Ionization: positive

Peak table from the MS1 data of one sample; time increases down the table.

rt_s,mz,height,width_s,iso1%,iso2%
607,275.135,6.6e4,10,-,-
607,148.108,5.4e4,16,-,-
609,450.019,3.5e5,21,16,-
609,633.083,4.4e4,10,-,-
609,279.093,4.2e4,59,-,-
610,491.032,1.4e5,13,-,-
610,226.180,1.0e5,502,-,-
610,274.107,6.7e4,9,-,-
610,450.005,5.1e4,15,-,-
610,377.158,4.9e4,7,-,-
612,205.082,3.5e5,15,-,-
612,294.082,6.4e4,24,-,-
612,185.092,6.2e4,134,-,-
612,755.140,6.2e4,16,-,-
612,449.337,4.6e4,7,-,-
612,208.086,4.4e4,12,-,-
612,97.028,4.2e4,21,-,-
613,184.006,1.7e5,10,-,-
613,356.130,1.2e5,18,-,-
613,325.043,1.1e5,12,-,-
613,460.110,8.0e4,47,-,-
613,642.033,5.2e4,16,-,-
613,378.082,4.8e4,12,-,-
613,780.101,4.5e4,9,-,-
615,296.064,1.9e5,15,-,-
615,315.058,8.2e4,15,-,-
615,897.062,7.8e4,12,-,-
616,625.115,2.8e5,13,21,-
616,320.061,1.3e5,16,-,-
616,320.108,1.2e5,15,-,-
616,791.153,5.9e4,13,-,-
616,616.157,5.7e4,10,-,-
616,259.092,5.6e4,24,-,-
616,506.014,5.4e4,13,-,-
616,147.092,4.3e4,27,-,-
618,338.119,4.1e5,16,17,-
618,323.108,2.3e5,16,-,-
618,236.124,1.4e5,16,-,-
618,205.046,1.3e5,16,-,-
618,405.009,1.1e5,13,-,-
